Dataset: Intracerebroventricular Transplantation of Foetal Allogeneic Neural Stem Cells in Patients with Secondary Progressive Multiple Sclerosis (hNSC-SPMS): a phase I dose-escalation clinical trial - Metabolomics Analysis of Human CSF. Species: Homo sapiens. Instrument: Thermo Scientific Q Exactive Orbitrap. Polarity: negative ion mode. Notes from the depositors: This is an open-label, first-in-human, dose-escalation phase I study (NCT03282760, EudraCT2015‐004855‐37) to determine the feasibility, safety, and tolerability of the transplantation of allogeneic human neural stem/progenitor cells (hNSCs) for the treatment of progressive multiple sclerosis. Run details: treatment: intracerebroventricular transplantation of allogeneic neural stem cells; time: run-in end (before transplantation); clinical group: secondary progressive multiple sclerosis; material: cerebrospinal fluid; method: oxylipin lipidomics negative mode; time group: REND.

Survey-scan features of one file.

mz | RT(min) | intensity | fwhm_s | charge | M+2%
391.8836 | 0.55 | 4.7e4 | 2 | - | -
294.8931 | 0.55 | 4.1e4 | 3 | - | -
236.9325 | 0.55 | 3.9e4 | 2 | - | -
331.0012 | 0.55 | 3.8e4 | 2 | - | -
216.9950 | 0.55 | 3.7e4 | 3 | - | -
598.0074 | 0.55 | 3.6e4 | 5 | - | -
266.8855 | 0.55 | 3.6e4 | 2 | - | -
218.9664 | 0.55 | 3.5e4 | 2 | - | -
271.9575 | 0.55 | 3.4e4 | 2 | - | -
161.9786 | 0.55 | 3.0e4 | 2 | - | -
514.9183 | 0.55 | 2.9e4 | 2 | - | -
171.0141 | 0.56 | 2.9e5 | 4 | 1 | 16
322.9416 | 0.56 | 2.6e5 | 3 | 1 | 33
358.9447 | 0.56 | 2.0e5 | 3 | - | -
389.8868 | 0.56 | 1.8e5 | 3 | - | -
384.9604 | 0.56 | 1.7e5 | 3 | - | -
136.9390 | 0.56 | 1.5e5 | 4 | - | -
502.9181 | 0.56 | 1.3e5 | 2 | 1 | -
501.9212 | 0.56 | 1.3e5 | 3 | - | -
216.9690 | 0.56 | 1.2e5 | 3 | - | -
208.9606 | 0.56 | 1.1e5 | 4 | - | -
421.8882 | 0.56 | 9.9e4 | 3 | - | -
474.9226 | 0.56 | 8.5e4 | 2 | - | -
473.9260 | 0.56 | 8.5e4 | 2 | - | -
529.0911 | 0.56 | 8.3e4 | 4 | 1 | -
126.9875 | 0.56 | 8.1e4 | 4 | - | -
359.9456 | 0.56 | 8.1e4 | 3 | - | -
302.9296 | 0.56 | 7.8e4 | 4 | - | -
294.9465 | 0.56 | 7.8e4 | 3 | - | -
139.9829 | 0.56 | 7.8e4 | 4 | - | -
385.9616 | 0.56 | 7.6e4 | 2 | - | -
269.9596 | 0.56 | 7.6e4 | 3 | - | -
256.9641 | 0.56 | 7.4e4 | 3 | - | -
398.9758 | 0.56 | 7.3e4 | 2 | - | -
308.9056 | 0.56 | 6.6e4 | 4 | - | -
422.8871 | 0.56 | 6.4e4 | 2 | - | -
400.9378 | 0.56 | 6.3e4 | 2 | - | -
361.8918 | 0.56 | 6.2e4 | 2 | - | -
376.9099 | 0.56 | 5.8e4 | 2 | - | -
488.9024 | 0.56 | 5.4e4 | 2 | - | -
189.0076 | 0.56 | 5.3e4 | 4 | - | -
116.9849 | 0.56 | 4.8e4 | 4 | - | -
475.9233 | 0.56 | 4.7e4 | 2 | - | -
401.9507 | 0.56 | 4.4e4 | 2 | - | -
309.9046 | 0.56 | 4.2e4 | 3 | - | -
330.9490 | 0.56 | 4.1e4 | 2 | - | -
292.9298 | 0.56 | 4.0e4 | 3 | - | -
122.9509 | 0.56 | 3.7e4 | 3 | - | -
258.9790 | 0.56 | 3.6e4 | 4 | - | -
185.0300 | 0.56 | 3.5e4 | 3 | - | -
461.8678 | 0.56 | 3.5e4 | 2 | - | -
313.9220 | 0.56 | 3.5e4 | 3 | - | -
391.9179 | 0.56 | 3.5e4 | 1 | - | -
423.8853 | 0.56 | 3.2e4 | 2 | - | -
500.9391 | 0.56 | 3.1e4 | 1 | - | -
519.8441 | 0.56 | 3.1e4 | 2 | - | -
499.9415 | 0.56 | 3.1e4 | 1 | - | -
114.9873 | 0.56 | 2.7e5 | 5 | - | -
284.9955 | 0.56 | 2.3e5 | 3 | 1 | 29
500.9202 | 0.56 | 2.3e5 | 2 | - | -
203.0043 | 0.56 | 2.2e5 | 4 | - | -
164.9341 | 0.56 | 2.0e5 | 4 | - | -
276.9541 | 0.56 | 1.4e5 | 3 | - | -
120.9535 | 0.56 | 1.3e5 | 4 | - | -
255.9801 | 0.56 | 1.2e5 | 3 | 1 | 32
155.9779 | 0.56 | 9.8e4 | 5 | - | -
184.9027 | 0.56 | 9.2e4 | 4 | - | -
289.9493 | 0.56 | 8.4e4 | 3 | - | -
231.9161 | 0.56 | 8.0e4 | 4 | - | -
360.9416 | 0.56 | 8.0e4 | 3 | - | -
263.9174 | 0.56 | 7.9e4 | 4 | - | -
102.9874 | 0.56 | 7.1e4 | 4 | - | -
316.9853 | 0.56 | 6.8e4 | 2 | - | -
243.9799 | 0.56 | 6.7e4 | 3 | - | -
173.0298 | 0.56 | 6.7e4 | 6 | - | -
253.9644 | 0.56 | 6.5e4 | 3 | - | -
298.8842 | 0.56 | 5.5e4 | 2 | - | -
498.9405 | 0.56 | 5.4e4 | 2 | - | -
305.9272 | 0.56 | 5.1e4 | 4 | - | -
280.9125 | 0.56 | 4.9e4 | 3 | - | -
142.9826 | 0.56 | 4.8e4 | 4 | - | -
297.8783 | 0.56 | 4.7e4 | 4 | - | -
540.9145 | 0.56 | 4.6e4 | 2 | - | -
369.9603 | 0.56 | 4.5e4 | 2 | - | -
503.8674 | 0.56 | 4.4e4 | 2 | - | -
427.9200 | 0.56 | 3.8e4 | 1 | - | -
200.0046 | 0.56 | 3.5e4 | 3 | - | -
182.0816 | 0.56 | 3.2e4 | 10 | - | -
287.9697 | 0.56 | 3.1e4 | 2 | - | -
212.0048 | 0.56 | 2.8e4 | 3 | - | -
426.9320 | 0.57 | 1.4e5 | 3 | 1 | -
380.9266 | 0.57 | 1.2e5 | 3 | - | -
234.9349 | 0.57 | 8.8e4 | 3 | - | -
457.8744 | 0.57 | 6.8e4 | 3 | - | -
200.9887 | 0.57 | 6.1e4 | 4 | - | -
412.8763 | 0.57 | 5.7e4 | 3 | - | -
266.9250 | 0.57 | 4.5e4 | 2 | - | -
680.0573 | 0.57 | 3.5e4 | 5 | - | -
356.9241 | 0.57 | 1.4e5 | 4 | - | -
239.1147 | 0.57 | 1.3e5 | 4 | - | -
